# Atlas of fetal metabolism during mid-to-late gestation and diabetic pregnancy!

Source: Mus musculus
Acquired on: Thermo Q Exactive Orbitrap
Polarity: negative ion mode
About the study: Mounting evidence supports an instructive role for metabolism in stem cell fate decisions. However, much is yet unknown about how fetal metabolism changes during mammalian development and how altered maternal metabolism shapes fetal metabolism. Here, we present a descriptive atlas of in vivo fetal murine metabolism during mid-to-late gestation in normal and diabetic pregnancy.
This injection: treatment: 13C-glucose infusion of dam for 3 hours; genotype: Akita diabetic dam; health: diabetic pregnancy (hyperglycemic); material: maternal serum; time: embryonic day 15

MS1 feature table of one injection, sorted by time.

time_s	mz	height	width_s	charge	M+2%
1217	95.002	1.7e4	200	-	-
1217	449.808	1.4e4	114	-	-
1221	100.973	2.6e4	104	-	-
1221	526.776	1.5e4	46	-	-
1225	182.956	6.4e4	29	-	-
1225	495.788	1.5e4	110	-	-
1228	183.027	1.1e5	61	-	-
1228	101.011	2.2e4	82	-	-
1228	116.992	1.7e4	85	-	-
1232	282.902	7.4e4	196	-	-
1232	564.765	2.2e4	168	-	-
1232	453.797	2.0e4	139	-	-
1232	366.868	1.2e4	46	-	-
1235	308.881	3.3e4	175	-	-
1235	316.890	2.9e4	233	-	-
1235	504.754	2.0e4	50	-	-
1235	461.784	1.4e4	39	-	-
1235	169.085	1.2e4	176	-	-
1239	182.898	8.6e4	25	-	-
1239	184.895	2.8e4	36	-	-
1239	240.889	2.7e4	224	-	-
1239	94.955	1.6e4	32	-	-
1239	420.813	1.4e4	68	-	-
1246	464.761	6.3e4	57	-	-
1246	74.023	2.4e4	342	-	-
1246	480.735	2.0e4	50	-	-
1246	398.835	1.8e4	193	-	-
1246	193.107	1.4e4	390	-	-
1246	406.822	1.3e4	35	-	-
1246	564.717	1.3e4	43	-	-
1246	414.809	1.3e4	53	-	-
1246	118.962	1.2e4	85	-	-
1249	480.782	2.6e4	186	-	-
1249	276.898	1.7e4	164	-	-
1249	409.929	1.6e4	99	-	-
1249	460.794	1.5e4	71	-	-
1249	360.835	1.4e4	74	-	-
1249	382.842	1.4e4	43	-	-
1249	560.751	1.3e4	35	-	-
1249	504.779	1.2e4	35	-	-
1253	138.940	5.4e5	75	-	-
1253	398.790	3.8e4	61	-	-
1253	458.801	2.1e4	85	-	-
1253	466.759	1.8e4	68	-	-
1253	380.821	1.3e4	35	-	-
1253	582.732	1.3e4	43	-	-
1256	298.876	4.2e4	78	-	-
1256	238.858	3.4e4	49	-	-
1256	442.780	2.6e4	61	-	-
1256	327.984	2.6e4	220	-	-
1256	514.769	2.2e4	117	-	-
1256	332.865	2.2e4	85	-	-
1256	238.896	1.7e4	71	-	-
1256	387.947	1.5e4	63	-	-
1256	498.750	1.4e4	35	-	-
1256	474.776	1.2e4	56	-	-
1256	674.692	1.2e4	42	-	-
1260	320.842	1.0e5	60	-	-
1260	182.954	6.9e4	122	-	-
1260	358.798	4.5e4	57	-	-
1260	216.914	3.2e4	64	-	-
1260	278.851	2.9e4	64	-	-
1260	322.840	2.2e4	60	-	-
1260	260.905	2.1e4	74	-	-
1260	116.944	1.9e4	161	-	-
1260	117.961	1.5e4	99	-	-
1260	292.826	1.5e4	43	-	-
1260	580.740	1.3e4	57	-	-
1264	236.860	1.6e5	53	-	-
1264	276.853	1.3e5	64	-	-
1264	182.956	6.9e4	18	-	-
1264	185.026	3.5e4	92	-	-
1264	232.904	3.1e4	60	-	-
1264	200.902	2.9e4	67	-	-
1264	420.798	2.7e4	46	-	-
1264	492.788	2.5e4	81	-	-
1264	221.889	1.6e4	85	-	-
1264	156.912	1.6e4	64	-	-
1264	360.796	1.5e4	46	-	-
1264	496.756	1.3e4	46	-	-
1267	198.904	1.7e5	67	-	-
1267	154.914	1.1e5	71	-	-
1267	182.896	1.1e5	25	-	-
1267	336.816	3.2e4	46	-	-
1267	298.860	2.9e4	49	-	-
1267	296.855	1.6e4	85	-	-
1267	190.890	1.4e4	46	-	-
1271	182.944	2.9e4	21	-	-
1271	194.947	2.2e4	42	-	-
1271	358.845	2.1e4	102	-	-
1271	508.762	1.9e4	57	-	-
1271	256.863	1.9e4	71	-	-
1271	254.873	1.4e4	56	-	-
1271	454.787	1.2e4	18	-	-
1274	250.918	3.9e4	106	-	-
1274	408.806	2.6e4	63	-	-
1274	166.050	2.5e4	229	-	-
1274	343.958	1.4e4	63	-	-
1274	172.925	1.3e4	57	-	-
1274	232.892	1.2e4	42	-	-
1278	182.988	1.1e5	42	-	-
1278	171.076	2.9e4	132	-	-
1278	150.958	2.2e4	84	-	-
1278	266.892	1.7e4	56	-	-
1278	308.848	1.4e4	53	-	-
1278	354.829	1.3e4	53	-	-
1278	349.991	1.2e4	119	-	-
1281	210.925	9.4e4	81	-	-
1281	266.010	4.5e4	84	-	-
1281	310.884	2.5e4	77	-	-
1281	192.914	2.1e4	77	-	-
1281	374.819	1.7e4	60	-	-
1281	365.965	1.4e4	56	-	-
1281	271.892	1.3e4	77	-	-
1285	270.892	1.2e5	77	-	-
1285	392.833	4.4e4	112	-	-
1285	386.825	2.7e4	56	-	-
1285	552.754	2.1e4	70	-	-
1285	134.924	1.6e4	84	-	-
1285	150.945	1.4e4	84	-	-
1288	183.029	8.4e4	39	-	-
1288	272.889	1.4e4	74	-	-
1288	408.836	1.4e4	124	-	-
1292	182.991	1.1e5	28	-	-
1292	292.874	3.0e4	91	-	-
1292	174.916	2.8e4	116	-	-
1292	222.020	2.2e4	81	-	-
1292	287.992	2.0e4	106	-	-
1292	94.970	2.0e4	28	-	-
1292	331.858	1.4e4	84	-	-
1295	370.851	6.7e4	87	-	-
1295	352.840	3.3e4	84	-	-
1295	306.002	1.9e4	106	-	-
1295	452.797	1.6e4	70	-	-
1299	182.898	8.0e4	28	-	-
1299	270.904	1.7e4	77	-	-
1299	82.028	1.3e4	194	-	-
1299	172.927	1.2e4	172	-	-
1302	330.858	6.2e4	77	-	-
1302	430.817	3.0e4	66	-	-
1306	120.971	2.2e5	345	-	-
1306	182.981	2.8e4	31	-	-
1306	536.780	2.2e4	110	-	-
1306	476.814	2.1e4	246	-	-
1306	371.850	1.5e4	63	-	-
1306	394.831	1.3e4	63	-	-
1313	174.966	1.5e4	117	-	-
1313	146.964	1.3e4	66	-	-
1316	154.958	9.5e4	94	-	-
1316	372.913	1.8e4	116	-	-
1316	245.976	1.5e4	246	-	-
1316	386.845	1.2e4	45	-	-
1320	96.958	1.7e4	197	-	-
1323	78.957	1.7e4	348	-	-
1323	120.011	1.2e4	236	-	-
1327	94.981	1.9e4	41	-	-
1327	447.994	1.6e4	109	-	-
1330	254.918	2.9e5	89	-	-
1330	154.971	6.5e4	80	-	-
1330	178.974	3.5e4	261	-	-
1330	198.948	3.0e4	86	-	-
1330	414.882	1.6e4	59	-	-
1330	234.956	1.3e4	59	-	-
1334	252.943	3.2e4	86	-	-
1334	276.925	3.1e4	69	-	-
1334	256.901	2.1e4	301	-	-
1334	105.036	1.8e4	328	-	-
1334	198.916	1.4e4	83	-	-
1334	566.838	1.3e4	78	-	-
1337	172.969	4.4e5	94	-	-
1337	194.951	1.8e5	86	-	-
1337	232.948	3.8e4	66	-	-
1337	158.942	3.2e4	92	-	-
1337	194.963	2.7e4	80	-	-
1337	176.940	2.6e4	73	-	-
1337	320.889	1.7e4	76	-	-
1337	416.831	1.7e4	69	-	-
1337	352.894	1.7e4	62	-	-
1337	342.871	1.7e4	96	-	-
1337	260.923	1.6e4	79	-	-
1337	366.046	1.3e4	59	-	-
1337	312.902	1.3e4	45	-	-
1337	436.866	1.3e4	123	-	-
1340	250.947	4.5e5	96	-	-
1340	176.934	5.7e4	100	-	-
1340	292.915	3.5e4	62	-	-
1340	254.930	3.2e4	76	-	-
1340	118.950	2.3e4	117	-	-
1340	232.936	2.1e4	83	-	-
1340	492.858	2.1e4	62	-	-
1340	316.881	1.8e4	95	-	-
1340	492.833	1.8e4	48	-	-
1340	448.869	1.4e4	72	-	-
1340	135.065	1.2e4	308	-	-
1344	328.924	3.1e5	106	1	10
1344	314.885	1.8e5	99	-	-
1344	354.877	1.1e5	85	-	-
1344	376.859	6.1e4	78	-	-
1344	114.950	4.8e4	125	-	-
1344	234.944	4.4e4	87	-	-
